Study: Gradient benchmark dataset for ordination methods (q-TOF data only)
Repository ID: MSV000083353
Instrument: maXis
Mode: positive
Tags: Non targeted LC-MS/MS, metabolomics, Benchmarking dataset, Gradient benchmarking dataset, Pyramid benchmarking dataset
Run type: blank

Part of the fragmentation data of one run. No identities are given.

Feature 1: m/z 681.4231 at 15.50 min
dominant | 495.2639, 551.3274
major | 496.2686, 552.3314, 607.3890
minor | 439.2016, 481.2110, 513.2401, 569.3041, 608.3930, 625.3635, 663.4544, 664.4585
trace | 440.2094

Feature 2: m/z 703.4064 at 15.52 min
dominant | 671.3826, 703.4078
major | 672.3887
minor | 228.1496, 483.2243, 497.2835, 645.3669, 673.3921, 701.4290
trace | 495.2757, 631.3277, 646.3599, 647.3438, 685.4062

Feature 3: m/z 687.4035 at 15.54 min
dominant | 685.4348

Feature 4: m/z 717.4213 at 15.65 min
dominant | 669.4033, 702.4003
major | 670.4083, 703.4017
minor | 402.2914, 416.3015, 497.2754, 671.4144, 704.4059, 717.4283
trace | 214.1313, 417.3065, 498.2857, 687.4099

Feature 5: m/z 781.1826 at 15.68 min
dominant | 781.1852
minor | 184.0732, 223.0627, 224.0653, 285.0089, 286.0062, 299.0659, 301.0647, 355.0689, 356.0757, 357.0717, 361.0285, 372.1067
trace | 225.0674

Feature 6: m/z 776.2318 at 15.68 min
dominant | 355.0685
major | 223.0626, 299.0612, 359.0284
minor | 281.0513, 285.0109, 297.0806, 300.0626, 356.0696, 357.0684, 361.0315, 371.1047, 372.1044, 429.0919

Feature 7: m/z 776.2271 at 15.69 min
dominant | 355.0702
major | 299.0618, 359.0272
minor | 223.0638, 225.0448, 281.0504, 285.0092, 300.0624, 341.0163, 356.0695, 357.0691, 360.0280, 371.1003, 429.0903

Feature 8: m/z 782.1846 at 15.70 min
dominant | 782.1899
minor | 357.0666
trace | 223.0652, 225.0615, 285.0060, 286.0104, 299.0606, 301.0617, 355.0719, 356.0654, 358.0681, 360.0272, 361.0238, 374.1031

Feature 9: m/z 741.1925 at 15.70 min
dominant | 299.0620
major | 167.0557, 239.0949, 300.0650, 359.0271
minor | 149.0451, 225.0447, 281.0523, 341.0152, 344.9732, 355.0674, 360.0290, 415.0378, 647.4214

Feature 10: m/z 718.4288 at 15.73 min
dominant | 702.3988
major | 669.4028, 670.4067, 703.4041
minor | 497.2781, 671.4175, 687.4130, 704.4040
trace | 213.1277, 402.2840, 498.2820, 514.2380, 551.3277, 607.3860

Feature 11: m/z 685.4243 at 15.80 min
dominant | 134.9809, 179.0715, 573.4811

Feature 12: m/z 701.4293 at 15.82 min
dominant | 701.4268
trace | 91.0518, 119.0893, 161.0959, 188.1001, 239.1324, 527.4622, 573.4985, 575.5040, 631.3246, 671.3812, 672.3821, 699.5746

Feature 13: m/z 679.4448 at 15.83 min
dominant | 495.2647, 549.3152
major | 493.2515, 551.3278, 605.3774, 607.3855, 661.4406
minor | 119.0853, 439.1926, 496.2635, 550.3087, 552.3399, 606.3809, 663.4570

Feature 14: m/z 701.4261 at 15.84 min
dominant | 701.4301
trace | 184.0736, 575.5092, 671.3815

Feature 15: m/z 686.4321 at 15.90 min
dominant | 686.4381
trace | 573.4888, 574.4841, 575.5053

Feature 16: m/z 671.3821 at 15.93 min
dominant | 671.3821
trace | 231.1080, 239.0914

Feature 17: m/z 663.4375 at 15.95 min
dominant | 495.2655
major | 439.2011, 496.2692, 551.3279
minor | 383.1374, 552.3323, 607.3897, 608.3930
trace | 440.2031

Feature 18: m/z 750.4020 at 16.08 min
dominant | 709.3792
major | 710.3864, 711.3825
trace | 712.3827

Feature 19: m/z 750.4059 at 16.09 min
dominant | 709.3793
major | 710.3837, 711.3798
minor | 712.3823

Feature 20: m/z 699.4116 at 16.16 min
dominant | 699.4127
trace | 103.9868, 119.0837, 123.0441, 148.9996, 577.5240, 697.3214

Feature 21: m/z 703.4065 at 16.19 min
dominant | 671.3823, 701.4285
major | 672.3853, 700.4195
minor | 645.3715, 686.4185, 703.4046
trace | 134.9818, 483.2251, 655.3462, 673.3804, 685.4057, 699.4127, 701.5780

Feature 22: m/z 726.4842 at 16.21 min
dominant | 685.4364
major | 686.4359
minor | 647.4208, 687.4430
trace | 591.3574, 648.4224

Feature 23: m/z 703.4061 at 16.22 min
dominant | 671.3821
major | 672.3883
minor | 483.2261, 645.3684, 673.3962, 701.4306, 703.4085
trace | 484.2235, 631.3119, 646.3686, 685.3951

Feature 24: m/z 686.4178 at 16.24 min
dominant | 299.0595
major | 223.0640, 225.0392, 239.0925, 300.0642, 355.0674, 573.4877, 575.5181, 683.5895
minor | 149.0436, 237.1226, 285.0098, 356.0680, 359.0298

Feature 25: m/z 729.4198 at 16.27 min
dominant | 685.4355, 686.4390
major | 729.4302
minor | 687.4398
trace | 451.2217, 647.4220, 683.4201, 688.4448

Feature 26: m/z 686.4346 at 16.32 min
dominant | 686.4358
trace | 193.0862, 195.0943, 197.0805, 237.1097, 237.1926, 255.1380, 281.1365, 309.1284, 571.4658, 573.4914, 683.5405, 684.4763

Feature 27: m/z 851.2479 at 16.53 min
dominant | 355.0695
major | 299.0618, 356.0696, 359.0282
minor | 223.0615, 281.0485, 285.0092, 357.0672, 371.1014, 372.1028, 429.0896
trace | 225.0414, 300.0618, 341.0211

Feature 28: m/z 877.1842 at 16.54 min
dominant | 541.1196
major | 542.1181
minor | 359.0520, 433.0716, 434.0855, 467.1008, 468.1043, 469.1001, 543.1141, 615.1358
trace | 360.0503, 361.0577, 617.1490, 874.1814

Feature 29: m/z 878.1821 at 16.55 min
dominant | 541.1191
major | 542.1213
minor | 359.0562, 433.0758, 434.0737, 467.1047, 468.1007, 469.1015, 543.1239
trace | 136.9990, 285.0360, 615.1320, 616.1599, 617.1430

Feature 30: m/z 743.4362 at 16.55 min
dominant | 743.4395
minor | 702.4036, 741.4560
trace | 132.9865, 383.1959, 573.4837, 625.3107, 684.4322, 685.4198, 687.4301

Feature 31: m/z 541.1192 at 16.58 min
dominant | 541.1230
minor | 284.2950, 311.2934
trace | 123.0061, 197.0746, 256.2704, 260.0268, 283.2595, 285.3168, 301.0453, 333.1740, 367.1686, 417.0314, 539.3277

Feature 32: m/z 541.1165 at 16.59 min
dominant | 541.1226
minor | 256.2616, 311.2913
trace | 147.0036, 169.0814, 251.1271, 257.2578, 279.1108, 283.2628, 284.2944, 359.1252, 409.2531

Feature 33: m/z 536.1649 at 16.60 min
dominant | 299.0620
major | 344.9726
minor | 149.0463, 167.0538, 239.0953, 281.0520, 300.0586, 318.7922, 336.8087, 345.9742, 363.7903, 381.7958, 408.7935, 426.8026

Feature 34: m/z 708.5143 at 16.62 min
dominant | 551.3251, 607.3874
major | 134.9815, 495.2654, 552.3291, 608.3885
minor | 104.9922, 439.1960, 496.2675, 573.4851, 595.4692, 609.4118, 663.4535, 673.3875
